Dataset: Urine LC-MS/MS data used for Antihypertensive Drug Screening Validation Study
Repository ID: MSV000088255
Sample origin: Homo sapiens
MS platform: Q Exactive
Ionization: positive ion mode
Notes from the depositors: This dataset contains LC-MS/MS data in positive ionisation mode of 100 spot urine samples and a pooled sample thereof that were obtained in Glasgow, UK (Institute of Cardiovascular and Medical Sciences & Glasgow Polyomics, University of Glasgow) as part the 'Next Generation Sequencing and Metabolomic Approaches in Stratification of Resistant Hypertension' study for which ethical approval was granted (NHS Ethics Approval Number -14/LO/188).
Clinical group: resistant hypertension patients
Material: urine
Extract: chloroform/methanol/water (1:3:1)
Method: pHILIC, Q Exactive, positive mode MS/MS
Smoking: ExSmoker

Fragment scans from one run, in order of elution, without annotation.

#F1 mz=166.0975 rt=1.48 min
124.087:100 166.097:14 83.061:12 149.071:3 107.061:2 73.065:2

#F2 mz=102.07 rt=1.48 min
61.040:100 57.045:12

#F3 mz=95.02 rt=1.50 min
53.998:100 54.034:74 68.050:8

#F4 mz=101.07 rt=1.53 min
59.061:100 60.045:47 56.050:4

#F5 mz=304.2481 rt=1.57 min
111.116:100 69.070:77 55.055:14 199.169:13 53.003:6 83.086:3

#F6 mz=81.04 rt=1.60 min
54.034:100 53.998:38

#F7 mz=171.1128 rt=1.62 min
125.108:100 171.113:84 72.045:19 57.057:11 84.081:10 89.071:9 108.080:6 55.054:5 112.076:3 83.085:2

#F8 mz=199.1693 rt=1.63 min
69.070:100 111.116:73 55.055:18 158.155:11 53.003:9 83.086:3 74.096:3

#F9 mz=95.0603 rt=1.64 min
53.998:100 54.034:76 95.060:29 68.050:10

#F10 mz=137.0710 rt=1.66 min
137.071:100 94.065:33 110.060:11 96.044:5 65.039:3 79.041:1 92.050:1 115.005:1 92.058:1

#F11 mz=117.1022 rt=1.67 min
74.097:100 72.045:58 100.076:54 117.103:22 59.049:7 75.002:5 86.952:5

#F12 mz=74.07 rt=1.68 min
57.045:100 74.072:30

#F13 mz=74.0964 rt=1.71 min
74.096:100 57.045:47 68.545:1 57.113:1 54.027:1

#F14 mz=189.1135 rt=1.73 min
107.060:100 189.113:78 66.034:52 148.087:43 62.982:20 64.927:9 124.062:4 124.968:4 123.965:4

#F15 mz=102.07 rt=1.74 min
61.040:100 57.045:14 74.096:3 51.003:2

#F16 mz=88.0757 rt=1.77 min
88.075:100 71.061:35 70.065:31 80.038:2

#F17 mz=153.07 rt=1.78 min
153.067:100 126.055:17 129.933:9 145.878:8 80.050:8 110.060:7 62.021:5

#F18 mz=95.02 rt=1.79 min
53.998:100 54.034:79 68.050:11

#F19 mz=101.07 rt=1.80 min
59.061:100 60.045:33 97.102:4 79.989:3

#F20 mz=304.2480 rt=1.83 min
111.116:100 69.070:72 199.169:13 55.055:11 53.002:4 83.085:2

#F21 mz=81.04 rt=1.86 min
54.034:100 53.998:42

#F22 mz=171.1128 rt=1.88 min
125.108:100 171.114:71 72.045:20 57.058:10 108.080:9 89.071:8 84.080:7 55.054:5 154.087:3 83.085:3

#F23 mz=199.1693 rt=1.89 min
69.070:100 111.116:59 55.054:12 53.003:9 158.153:8 74.096:2

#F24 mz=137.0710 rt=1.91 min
137.071:100 94.065:32 110.060:13 96.044:9 67.054:2 53.039:2 93.057:1 65.039:1 78.034:1 95.878:1

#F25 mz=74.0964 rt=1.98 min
74.096:100 57.045:35 57.070:1 60.399:1

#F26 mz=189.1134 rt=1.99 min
107.060:100 189.113:80 66.034:42 148.087:42 62.982:10 64.927:8 123.965:6 74.894:4 51.969:3

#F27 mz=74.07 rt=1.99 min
57.045:100 74.071:31 60.814:3 50.810:3

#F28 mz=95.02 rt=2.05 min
53.998:100 54.034:87 68.050:3

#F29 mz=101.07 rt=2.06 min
59.061:100 60.045:41 94.400:4 73.483:3 79.792:3 71.190:3

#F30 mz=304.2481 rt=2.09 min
111.116:100 69.070:67 199.169:13 55.055:11 53.003:6 83.086:3

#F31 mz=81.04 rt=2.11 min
54.034:100 53.998:39 55.897:2

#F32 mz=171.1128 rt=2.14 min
125.108:100 171.113:81 72.045:19 57.058:11 89.071:9 108.080:8 84.080:7 55.054:7 83.085:3 112.076:3

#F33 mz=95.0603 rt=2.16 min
53.998:100 54.034:84 95.060:26 68.050:3

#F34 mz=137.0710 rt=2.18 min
137.071:100 94.065:30 110.060:14 96.044:9 93.057:2 65.039:1 80.975:1 78.034:1 53.994:1 65.017:1

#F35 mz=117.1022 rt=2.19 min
74.096:100 72.045:64 100.075:63 117.103:32 80.993:6

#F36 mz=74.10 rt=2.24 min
74.096:100 57.045:37 68.682:2 63.469:1 64.022:1

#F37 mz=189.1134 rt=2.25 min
107.060:100 189.113:79 66.034:51 148.087:47 62.982:19 64.927:8 123.965:7 129.118:4

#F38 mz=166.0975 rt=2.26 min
124.087:100 166.097:21 83.061:13 125.071:8 73.065:3 149.071:2 92.861:2

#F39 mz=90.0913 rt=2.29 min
72.081:100 90.091:56 70.065:11 67.927:3

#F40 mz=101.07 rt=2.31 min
59.061:100 60.045:40 101.071:4

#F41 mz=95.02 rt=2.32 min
53.998:100 54.034:75 68.050:3

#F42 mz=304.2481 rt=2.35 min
111.116:100 69.070:79 199.168:14 55.055:12 53.003:7

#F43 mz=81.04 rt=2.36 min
54.034:100 53.998:41 61.081:3

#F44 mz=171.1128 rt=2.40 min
125.108:100 171.114:88 72.045:21 89.071:10 57.057:10 108.080:9 112.076:4 84.080:4 83.085:3 55.054:3

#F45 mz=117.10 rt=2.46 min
74.096:100 72.044:59 100.075:57 117.103:33 59.049:4

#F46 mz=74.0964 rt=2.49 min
74.096:100 57.045:29 64.065:1

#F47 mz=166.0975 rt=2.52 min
124.086:100 166.097:19 83.061:12 149.071:3 73.065:3 107.060:3 125.070:3

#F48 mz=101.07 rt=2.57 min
59.061:100 60.045:29 101.071:4 55.029:2 57.916:2

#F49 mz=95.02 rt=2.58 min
53.998:100 54.034:85 67.029:3 68.050:3

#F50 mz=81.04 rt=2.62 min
54.034:100 53.998:34

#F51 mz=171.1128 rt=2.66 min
125.108:100 171.114:95 72.045:20 89.071:16 57.058:12 55.054:10 84.080:9 108.080:7 154.087:4 126.092:2

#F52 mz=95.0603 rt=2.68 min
53.998:100 54.034:79 95.060:27 68.050:2 67.029:2

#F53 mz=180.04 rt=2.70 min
56.965:100 105.034:23 116.002:12 97.991:10 120.080:3 61.987:2 59.998:2

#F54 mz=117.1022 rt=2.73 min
74.096:100 100.075:66 72.044:60 117.103:30 59.049:7

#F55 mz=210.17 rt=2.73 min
59.049:100 117.090:23 168.076:21 152.007:18 150.067:16 128.954:16 169.033:10 193.143:5 109.040:3 167.136:3

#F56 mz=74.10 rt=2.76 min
74.096:100 57.045:35 57.070:1 59.085:1

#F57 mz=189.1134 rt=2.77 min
107.060:100 189.113:75 148.087:50 66.034:44 62.982:18 64.927:7 106.905:4 104.046:4

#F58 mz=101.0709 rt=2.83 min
59.061:100 60.045:26

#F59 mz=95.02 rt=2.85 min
53.998:100 54.034:69 68.050:5

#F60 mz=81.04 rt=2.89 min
54.034:100 53.998:40

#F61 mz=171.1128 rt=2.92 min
125.108:100 171.113:75 72.045:23 89.071:12 55.054:8 57.057:8 84.080:7 108.080:7 112.076:3 154.087:3

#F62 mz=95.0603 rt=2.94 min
53.998:100 54.034:69 95.060:19

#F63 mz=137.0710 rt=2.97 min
137.071:100 94.065:30 110.060:13 96.044:8 93.057:2 65.039:1 79.041:1 51.023:1

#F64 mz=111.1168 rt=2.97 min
69.070:100 55.054:37 53.002:18 83.060:9 83.085:6 64.092:3 57.070:3

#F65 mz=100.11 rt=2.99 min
83.086:100 55.055:54 58.029:20 100.111:14 58.065:11

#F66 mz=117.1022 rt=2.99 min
74.097:100 100.076:71 72.045:56 117.103:26 59.049:10 111.127:6

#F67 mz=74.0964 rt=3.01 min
74.096:100 57.045:27 58.990:1

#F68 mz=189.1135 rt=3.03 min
107.060:100 189.113:91 148.087:49 66.034:34 62.982:17 64.927:15 66.999:3

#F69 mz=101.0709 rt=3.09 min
59.061:100 60.045:21 101.071:4

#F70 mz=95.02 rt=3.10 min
53.998:100 54.034:79 68.049:3 67.029:3

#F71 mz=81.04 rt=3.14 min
54.034:100 53.998:30

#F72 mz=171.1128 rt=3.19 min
125.108:100 171.113:89 72.045:25 108.080:11 57.057:11 89.071:8 55.054:8 84.081:7 83.085:7 112.076:3

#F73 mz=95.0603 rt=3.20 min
53.998:100 54.034:66 95.060:22 68.050:2 55.042:2

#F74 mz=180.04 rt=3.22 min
56.965:100 105.034:25 116.002:16 97.991:10 74.975:3 165.850:3 129.035:2 168.979:2 87.052:2 93.070:2

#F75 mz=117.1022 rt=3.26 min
74.096:100 72.045:69 100.075:57 117.103:23 59.049:6 113.098:5

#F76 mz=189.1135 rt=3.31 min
107.060:100 189.113:79 148.087:44 66.034:43 62.982:6 64.927:5 125.016:4 51.076:3

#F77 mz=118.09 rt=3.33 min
58.066:100 59.073:44 78.075:9 74.929:8

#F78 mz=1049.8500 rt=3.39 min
143.016:100 145.013:29 89.005:27 144.019:20 329.213:15 115.021:14 330.219:14 91.002:12 331.217:8 161.027:7

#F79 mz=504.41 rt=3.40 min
143.016:100 55.018:72 89.006:48 115.021:18 57.070:9 161.027:4 73.028:4 215.143:3

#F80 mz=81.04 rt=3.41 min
54.034:100 53.998:46 78.007:2

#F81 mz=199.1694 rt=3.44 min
69.070:100 111.116:69 55.055:16 158.155:9 53.003:8 83.086:4

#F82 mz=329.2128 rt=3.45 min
55.018:100 98.984:89 191.880:31 89.005:30 143.016:26 115.021:21 282.812:20 64.927:9 174.991:5 181.066:5

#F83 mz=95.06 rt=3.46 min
53.998:100 54.034:80 95.060:12

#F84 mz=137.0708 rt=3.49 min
137.071:100 94.065:36 110.060:14 96.044:7 53.039:2 65.039:2 104.968:2 108.044:2 75.978:1

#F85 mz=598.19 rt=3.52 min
422.151:100 270.140:45 284.156:15 254.109:14 242.108:9 268.122:8 201.083:5 122.040:4 342.160:4 240.095:4

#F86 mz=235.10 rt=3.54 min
119.050:100 187.883:58 62.929:40 91.054:38 210.899:28 188.886:15 211.900:15 235.096:5 65.039:5 99.044:4

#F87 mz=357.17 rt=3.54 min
119.050:100 91.054:39 65.039:12 123.045:5 67.054:3 165.055:3 109.064:3

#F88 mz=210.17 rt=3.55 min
59.049:100 117.090:23 168.076:14 150.067:6 193.143:4 126.067:3

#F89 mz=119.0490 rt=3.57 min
91.054:100 119.050:53 65.039:25 63.923:4

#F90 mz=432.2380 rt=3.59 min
105.070:100 119.050:25 91.054:17 121.065:16 93.070:14 69.033:8 119.085:6 53.039:6 79.054:6 103.055:5

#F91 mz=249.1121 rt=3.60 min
119.050:100 95.049:67 91.055:37 65.039:20 161.097:9 69.033:8 113.060:8 67.054:7 152.071:6 232.026:6

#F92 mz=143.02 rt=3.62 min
128.062:100 103.055:13 101.070:4 127.055:3 84.044:2 121.049:2

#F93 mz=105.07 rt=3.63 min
105.070:100 79.055:25 103.055:19 53.039:14 81.041:3

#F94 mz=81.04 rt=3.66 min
54.034:100 53.998:37

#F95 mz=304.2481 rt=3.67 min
111.116:100 69.070:75 199.169:13 55.055:11 53.003:5 83.085:3 71.049:2

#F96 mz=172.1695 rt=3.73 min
172.169:100 116.107:24 60.044:19 130.159:15 57.070:10 62.929:4 107.951:4 53.002:3 130.967:2 74.096:2

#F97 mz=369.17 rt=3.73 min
105.070:100 119.050:36 91.054:19 103.055:10 79.054:9 53.039:8 95.049:7 69.033:4 93.070:3 65.039:3

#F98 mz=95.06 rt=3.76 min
53.998:100 54.034:74 67.055:13 95.060:10 65.039:4 68.050:3

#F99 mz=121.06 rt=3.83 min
93.070:100 91.054:64 53.039:35 80.050:12

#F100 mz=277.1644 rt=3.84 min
173.118:100 57.034:80 57.070:12 113.096:11 111.044:5 75.044:2 259.131:2

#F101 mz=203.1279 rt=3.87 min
111.044:100 101.060:65 59.049:16 185.117:16 87.044:16 147.117:12 105.069:8 119.085:7 91.054:7 55.055:6

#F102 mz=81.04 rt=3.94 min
54.034:100 53.998:45 55.017:4

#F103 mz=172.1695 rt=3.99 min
172.169:100 116.107:21 60.044:18 130.159:17 57.070:9 53.002:2 74.096:1 66.929:1 62.988:1

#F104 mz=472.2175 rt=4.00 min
165.091:100 86.096:14 261.149:13 137.096:11 279.157:10 67.054:6 119.085:5 122.073:5 109.101:5 81.070:3

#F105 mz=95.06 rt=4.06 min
53.998:100 54.034:83 95.061:10 67.054:3

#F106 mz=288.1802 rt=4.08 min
235.133:100 253.143:63 135.081:35 151.076:27 217.123:25 105.070:20 69.070:18 91.054:17 79.054:15 207.139:15

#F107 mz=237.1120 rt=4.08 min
119.050:100 91.054:67 133.065:54 179.070:34 137.059:32 85.065:29 189.882:29 191.106:21 113.060:16 79.054:14

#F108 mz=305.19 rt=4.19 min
180.102:100 120.080:36 121.089:25 98.984:8 162.092:5 106.065:5 138.091:4 70.065:4 55.054:4 146.117:4

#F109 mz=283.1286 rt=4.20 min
109.064:100 84.044:54 130.050:45 137.059:41 154.086:13 147.077:9 79.054:7 129.065:7 94.041:7 81.070:6

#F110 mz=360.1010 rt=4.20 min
360.101:100 149.071:87 212.037:43 134.048:40 327.121:25 198.022:24 122.060:22 139.063:17 165.012:16 106.065:15

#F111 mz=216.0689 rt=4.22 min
136.075:100 151.099:85 108.080:25 122.097:14 150.091:14 121.088:11 120.081:11 106.065:7 216.069:5 170.154:3

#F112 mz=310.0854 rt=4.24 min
181.043:100 130.050:22 84.045:20 56.050:17 166.020:14 148.063:13 88.039:7 133.039:7 138.025:6 123.068:4

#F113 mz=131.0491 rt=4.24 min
103.054:100 131.049:24 53.039:18 62.929:11 107.950:10 102.047:4 95.049:3 51.023:3 77.038:3 121.967:3

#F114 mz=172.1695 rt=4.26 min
172.169:100 116.107:22 97.065:21 60.045:18 55.018:17 130.159:15 57.070:8 69.070:3 74.096:3 67.054:3

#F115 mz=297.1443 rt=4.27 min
134.096:100 192.102:49 84.081:41 239.141:29 146.097:16 80.050:15 255.134:14 168.047:14 197.128:12 130.050:10

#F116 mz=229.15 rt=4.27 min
84.081:100 151.058:5 82.065:5 91.054:4 83.049:4 105.070:3 193.122:3 93.070:3 123.064:3 133.102:3

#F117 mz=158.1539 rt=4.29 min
158.155:100 102.091:34 57.070:16 98.096:15 59.049:9 53.003:2 70.065:2 95.086:2 74.096:1 86.097:1

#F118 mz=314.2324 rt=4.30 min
85.029:100 314.232:33 255.158:14 134.096:9 153.128:8 60.081:6 84.081:5 69.070:5 192.103:4 57.034:3
